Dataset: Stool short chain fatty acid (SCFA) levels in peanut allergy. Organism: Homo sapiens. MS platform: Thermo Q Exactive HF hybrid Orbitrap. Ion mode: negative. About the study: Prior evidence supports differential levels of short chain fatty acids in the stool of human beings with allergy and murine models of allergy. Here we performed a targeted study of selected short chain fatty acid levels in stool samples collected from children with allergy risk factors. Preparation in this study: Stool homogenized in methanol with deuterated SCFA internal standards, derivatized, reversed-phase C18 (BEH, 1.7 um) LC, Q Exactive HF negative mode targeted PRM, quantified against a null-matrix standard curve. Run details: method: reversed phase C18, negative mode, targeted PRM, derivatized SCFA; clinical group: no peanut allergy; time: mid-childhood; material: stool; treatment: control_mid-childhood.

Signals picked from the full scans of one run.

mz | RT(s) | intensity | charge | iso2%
156.9864 | 264 | 9.6e3 | - | -
164.8943 | 264 | 9.0e3 | - | -
168.9460 | 264 | 9.0e3 | - | -
254.9052 | 264 | 8.3e3 | - | -
163.8457 | 264 | 8.0e3 | - | -
175.0601 | 264 | 1.1e4 | - | -
168.8351 | 264 | 1.0e4 | - | -
433.8361 | 264 | 9.6e3 | - | -
463.8953 | 264 | 8.7e3 | - | -
161.8487 | 264 | 8.7e3 | - | -
173.9360 | 264 | 7.6e3 | - | -
423.8423 | 264 | 1.1e4 | - | -
201.8012 | 264 | 1.0e4 | - | -
189.0290 | 264 | 8.6e3 | - | -
261.9192 | 264 | 8.5e3 | - | -
193.9258 | 264 | 8.2e3 | - | -
269.0485 | 265 | 1.1e4 | - | -
219.9304 | 265 | 9.8e3 | - | -
221.8417 | 265 | 1.2e4 | - | -
255.0327 | 265 | 1.7e4 | - | -
255.9214 | 266 | 2.8e4 | - | -
312.0833 | 266 | 2.0e4 | - | -
259.9089 | 266 | 1.2e4 | - | -
271.9067 | 266 | 1.1e4 | - | -
178.8777 | 266 | 1.1e4 | - | -
312.8751 | 266 | 8.8e3 | - | -
342.9470 | 266 | 8.6e3 | - | -
160.9142 | 266 | 2.2e4 | - | -
272.8984 | 266 | 1.1e4 | - | -
258.8915 | 266 | 1.1e4 | - | -
266.9941 | 266 | 9.2e3 | - | -
387.8752 | 266 | 8.9e3 | - | -
215.9257 | 266 | 2.5e4 | - | -
242.8739 | 266 | 1.0e4 | - | -
150.8854 | 266 | 9.6e3 | - | -
255.9504 | 266 | 8.3e3 | - | -
364.8772 | 266 | 8.2e3 | - | -
154.9949 | 266 | 1.8e4 | - | -
389.8910 | 266 | 1.4e4 | - | -
333.8379 | 266 | 1.0e4 | - | -
365.8485 | 266 | 9.2e3 | - | -
458.8611 | 266 | 8.4e3 | - | -
168.9190 | 266 | 8.4e3 | - | -
223.9015 | 267 | 2.2e4 | - | -
224.8823 | 267 | 1.8e4 | - | -
224.9024 | 267 | 8.8e3 | - | -
168.9478 | 267 | 8.3e3 | - | -
344.8214 | 267 | 7.9e3 | - | -
314.8534 | 267 | 7.4e3 | - | -
174.9960 | 267 | 1.9e4 | - | -
235.9897 | 267 | 1.7e4 | - | -
171.9400 | 267 | 1.3e4 | - | -
174.0009 | 267 | 1.2e4 | - | -
287.9155 | 267 | 8.9e3 | - | -
464.8685 | 267 | 8.7e3 | - | -
222.9187 | 267 | 7.9e3 | - | -
199.9388 | 267 | 2.6e4 | - | -
249.9044 | 267 | 2.1e4 | - | -
181.0153 | 267 | 1.3e4 | - | -
164.8350 | 267 | 1.2e4 | - | -
240.9241 | 267 | 1.2e4 | - | -
186.9112 | 267 | 1.2e4 | - | -
159.0844 | 267 | 1.0e4 | - | -
460.8564 | 267 | 8.8e3 | - | -
174.9329 | 267 | 7.8e3 | - | -
369.8603 | 268 | 1.5e4 | - | -
306.8769 | 268 | 1.2e4 | - | -
312.8844 | 268 | 1.0e4 | - | -
180.9287 | 268 | 1.1e4 | - | -
159.9807 | 268 | 7.4e3 | - | -
246.9228 | 268 | 1.1e4 | - | -
164.0341 | 268 | 9.5e3 | - | -
456.8780 | 268 | 9.1e3 | - | -
215.0665 | 268 | 8.3e3 | - | -
174.9133 | 268 | 1.5e4 | - | -
355.8545 | 268 | 1.3e4 | - | -
417.9244 | 268 | 9.9e3 | - | -
333.0176 | 268 | 8.8e3 | - | -
355.8930 | 268 | 8.7e3 | - | -
199.0015 | 268 | 8.0e3 | - | -
284.9155 | 268 | 7.9e3 | - | -
359.8615 | 269 | 1.1e4 | - | -
191.9297 | 269 | 9.5e3 | - | -
384.8743 | 269 | 7.1e3 | - | -
264.9089 | 269 | 7.1e3 | - | -
226.8993 | 269 | 1.2e4 | - | -
252.8829 | 269 | 1.0e4 | - | -
445.8538 | 269 | 7.8e3 | - | -
207.8763 | 269 | 6.5e3 | - | -
265.0302 | 269 | 2.0e4 | - | -
237.8969 | 269 | 1.3e4 | - | -
286.9693 | 270 | 1.7e4 | - | -
317.8917 | 270 | 1.7e4 | - | -
188.8866 | 270 | 1.1e4 | - | -
242.8742 | 270 | 8.7e3 | - | -
208.9823 | 270 | 8.5e3 | - | -
239.1282 | 270 | 8.4e3 | - | -
189.0758 | 270 | 8.2e3 | - | -
344.8213 | 270 | 7.8e3 | - | -
289.0233 | 270 | 1.4e4 | - | -
204.9658 | 270 | 9.1e3 | - | -
214.9696 | 270 | 8.9e3 | - | -
161.8487 | 270 | 7.8e3 | - | -
365.8485 | 270 | 6.6e3 | - | -
216.9278 | 270 | 2.6e4 | - | -
218.9815 | 270 | 2.6e4 | - | -
348.8587 | 270 | 8.7e3 | - | -
168.8351 | 270 | 8.7e3 | - | -
152.8824 | 270 | 8.6e3 | - | -
180.9115 | 271 | 1.3e4 | - | -
187.9104 | 271 | 9.3e3 | - | -
327.8592 | 271 | 7.2e3 | - | -
373.9045 | 271 | 9.9e3 | - | -
326.0989 | 271 | 9.9e3 | - | -
198.0456 | 271 | 7.0e3 | - | -
222.9187 | 271 | 1.0e4 | - | -
176.8830 | 271 | 7.5e3 | - | -
243.9171 | 272 | 9.0e3 | - | -
464.8779 | 272 | 8.1e3 | - | -
251.8630 | 272 | 6.8e3 | - | -
247.8896 | 272 | 9.6e3 | - | -
333.8380 | 272 | 7.6e3 | - | -
341.9051 | 272 | 1.3e4 | - | -
180.9286 | 272 | 1.2e4 | - | -
418.8453 | 272 | 6.1e3 | - | -
458.8612 | 272 | 9.3e3 | - | -
171.0188 | 272 | 9.1e3 | - | -
189.0290 | 272 | 8.5e3 | - | -
273.9229 | 272 | 8.2e3 | - | -
244.9848 | 273 | 8.3e3 | - | -
236.9116 | 273 | 7.3e3 | - | -
288.9142 | 273 | 9.8e3 | - | -
456.8782 | 273 | 8.0e3 | - | -
165.8932 | 273 | 9.7e3 | - | -
284.9059 | 273 | 7.8e3 | - | -
314.8731 | 273 | 6.8e3 | - | -
362.9020 | 274 | 1.6e4 | - | -
293.0606 | 274 | 1.4e4 | - | -
162.9071 | 274 | 9.2e3 | - | -
320.8904 | 274 | 6.7e3 | - | -
220.9232 | 274 | 8.6e3 | - | -
168.9472 | 274 | 8.2e3 | - | -
312.8751 | 274 | 7.3e3 | - | -
243.9257 | 274 | 6.6e3 | - | -
319.9830 | 275 | 8.8e3 | - | -
464.8685 | 275 | 8.5e3 | - | -
224.9024 | 275 | 6.7e3 | - | -
174.9135 | 275 | 1.8e4 | - | -
235.8605 | 275 | 1.5e4 | - | -
423.8421 | 275 | 1.1e4 | - | -
171.8309 | 275 | 1.1e4 | - | -
355.8600 | 275 | 7.9e3 | - | -
271.9068 | 275 | 7.5e3 | - | -
217.1073 | 275 | 7.5e3 | - | -
470.2514 | 275 | 1.7e4 | - | -
151.0388 | 275 | 8.7e3 | - | -
292.0684 | 275 | 7.7e3 | - | -
355.8928 | 275 | 7.1e3 | - | -
207.8765 | 275 | 6.7e3 | - | -
268.9203 | 275 | 1.2e4 | - | -
250.9151 | 275 | 1.0e4 | - | -
308.8738 | 276 | 8.0e3 | - | -
213.0372 | 276 | 7.7e3 | - | -
204.9658 | 276 | 6.9e3 | - | -
251.8630 | 276 | 6.9e3 | - | -
342.9470 | 276 | 8.0e3 | - | -
286.9115 | 276 | 7.3e3 | - | -
219.9304 | 276 | 9.7e3 | - | -
150.8854 | 276 | 8.3e3 | - | -
333.9146 | 276 | 7.3e3 | - | -
191.9303 | 276 | 6.5e3 | - | -
388.8733 | 277 | 8.1e3 | - | -
460.8565 | 277 | 9.0e3 | - | -
281.8543 | 277 | 8.9e3 | - | -
242.8742 | 277 | 8.5e3 | - | -
168.9472 | 277 | 8.2e3 | - | -
464.8778 | 277 | 7.1e3 | - | -
226.8998 | 277 | 1.1e4 | - | -
231.8706 | 277 | 1.0e4 | - | -
308.9114 | 277 | 9.3e3 | - | -
373.1148 | 277 | 1.0e4 | - | -
178.8777 | 277 | 9.4e3 | - | -
207.9835 | 277 | 7.5e3 | - | -
171.0189 | 278 | 9.6e3 | - | -
273.9229 | 278 | 9.5e3 | - | -
253.8601 | 278 | 8.4e3 | - | -
226.1098 | 278 | 7.8e3 | - | -
278.9370 | 278 | 7.3e3 | - | -
213.8868 | 278 | 8.2e3 | - | -
173.9359 | 278 | 7.9e3 | - | -
255.9503 | 278 | 7.0e3 | - | -
198.8939 | 278 | 1.1e4 | - | -
187.0602 | 278 | 9.4e3 | - | -
164.8943 | 278 | 9.0e3 | - | -
237.9237 | 278 | 7.3e3 | - | -
267.9233 | 279 | 1.2e4 | - | -
286.9115 | 279 | 7.1e3 | - | -
200.9972 | 279 | 6.6e3 | - | -
299.8407 | 279 | 9.5e3 | - | -
204.9658 | 279 | 7.6e3 | - | -
